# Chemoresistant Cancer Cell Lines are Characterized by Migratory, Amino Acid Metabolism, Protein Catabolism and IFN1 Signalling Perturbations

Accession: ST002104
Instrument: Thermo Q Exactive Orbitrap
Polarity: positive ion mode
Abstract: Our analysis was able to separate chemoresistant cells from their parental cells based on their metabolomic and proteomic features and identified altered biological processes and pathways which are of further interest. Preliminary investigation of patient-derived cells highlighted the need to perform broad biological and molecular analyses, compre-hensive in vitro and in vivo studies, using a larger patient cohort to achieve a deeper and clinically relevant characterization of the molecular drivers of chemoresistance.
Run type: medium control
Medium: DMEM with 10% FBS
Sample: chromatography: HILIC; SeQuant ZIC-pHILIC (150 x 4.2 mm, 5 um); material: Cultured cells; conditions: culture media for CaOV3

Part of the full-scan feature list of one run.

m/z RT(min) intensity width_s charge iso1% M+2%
147.1268 15.20 7.9e5 10 - - -
277.2296 15.20 7.7e5 12 - - -
288.2533 15.20 4.6e5 14 - - -
199.1279 15.23 1.2e6 10 2 30 -
276.1957 15.23 5.2e5 7 - - -
122.0656 15.25 8.0e5 12 - - -
144.0656 15.25 7.3e5 17 - - -
227.6771 15.25 6.9e5 18 - - -
213.1779 15.25 6.0e5 7 - - -
141.1138 15.25 5.4e5 17 - - -
131.0474 15.25 4.6e5 6 - - -
88.0393 15.26 2.1e6 4 - - -
289.0354 15.29 1.7e6 7 - - -
291.0340 15.29 6.3e5 10 - - -
178.1227 15.29 5.0e5 14 - - -
333.1688 15.29 4.9e5 13 - - -
156.0267 15.31 2.2e6 9 - - -
178.0086 15.31 1.1e6 9 - - -
194.1025 15.31 8.5e5 16 - - -
343.3065 15.31 4.6e5 15 - - -
88.0394 15.32 2.9e6 4 - - -
228.0536 15.32 1.2e6 11 - - -
102.1279 15.32 7.6e5 8 - - -
236.0090 15.32 5.9e5 5 - - -
133.0695 15.32 4.8e5 6 - - -
87.0554 15.34 1.5e6 7 - - -
147.0958 15.34 5.3e5 4 - - -
139.0683 15.35 2.8e6 8 - - -
158.1540 15.35 1.5e6 8 - - -
122.0968 15.35 9.0e5 10 - - -
213.1232 15.35 6.5e5 9 - - -
134.0583 15.35 6.3e5 8 - - -
134.0363 15.35 5.8e5 7 - - -
134.0250 15.35 5.7e5 7 - - -
118.1227 15.37 2.2e6 6 - - -
223.1443 15.37 4.8e5 5 - - -
319.2722 15.38 3.3e6 6 2 41 -
265.1119 15.38 1.5e6 5 - - -
90.0914 15.38 1.2e6 5 - - -
299.2570 15.38 6.3e5 8 2 46 -
130.1228 15.38 6.3e5 6 - - -
292.2487 15.42 3.0e6 5 2 39 -
90.0916 15.42 2.1e6 4 - - -
88.0757 15.42 6.0e5 7 - - -
1190.0974 15.43 2.7e6 12 - - -
446.0528 15.43 2.6e6 29 - - -
875.0709 15.43 2.0e6 11 - - -
179.0406 15.43 1.2e6 20 - - -
603.0638 15.43 9.4e5 15 - - -
442.0588 15.43 8.5e5 17 - - -
1112.5849 15.43 7.3e5 11 - - -
420.5504 15.43 6.5e5 9 - - -
1114.5821 15.43 6.1e5 13 1 61 75
869.0788 15.43 5.4e5 5 - - -
823.0682 15.43 4.9e5 7 - - -
340.0466 15.45 2.3e6 16 - - -
873.0737 15.45 2.2e6 13 - - -
497.0589 15.45 1.9e6 37 1 12 -
607.0587 15.45 1.7e6 16 1 55 51
131.1179 15.45 1.6e6 6 - - -
336.0524 15.45 1.3e6 15 - - -
285.0462 15.45 9.8e5 19 - - -
555.0552 15.45 9.7e5 19 - - -
1202.0783 15.45 9.3e5 11 - - -
658.0654 15.45 7.5e5 16 - - -
556.0529 15.45 7.4e5 14 1 42 29
723.0513 15.45 6.5e5 19 - - -
339.0479 15.45 5.6e5 13 - - -
389.0559 15.45 4.6e5 16 - - -
1198.0855 15.46 3.0e6 14 1 21 74
499.0554 15.46 2.9e6 18 1 10 67
721.0544 15.46 2.5e6 36 - - -
716.0667 15.46 2.4e6 14 - - -
444.0556 15.46 2.3e6 16 1 22 -
552.0595 15.46 2.2e6 17 - - -
553.0589 15.46 2.0e6 16 - - -
448.0499 15.46 1.5e6 31 1 13 -
177.0435 15.46 1.4e6 29 - - -
871.0776 15.46 1.1e6 11 - - -
1197.0858 15.46 1.0e6 12 - - -
503.0499 15.46 1.0e6 30 - - -
342.0437 15.46 8.0e5 16 - - -
283.0495 15.46 7.9e5 16 - - -
181.0377 15.46 5.8e5 11 - - -
819.0710 15.46 4.8e5 14 - - -
338.0496 15.48 2.4e6 22 - - -
876.0695 15.48 1.5e6 13 1 60 -
551.0616 15.48 1.4e6 15 - - -
550.0614 15.48 1.3e6 13 - - -
391.0526 15.48 9.2e5 20 - - -
660.0619 15.48 8.5e5 16 - - -
870.0774 15.48 7.3e5 14 - - -
1191.0947 15.48 6.5e5 13 - - -
287.0437 15.48 6.2e5 15 - - -
164.1282 15.48 5.7e5 5 - - -
604.0649 15.48 5.0e5 16 - - -
874.0724 15.49 2.1e6 12 - - -
554.0557 15.49 1.7e6 17 - - -
605.0615 15.49 1.6e6 19 1 60 -
872.0754 15.49 1.6e6 15 - - -
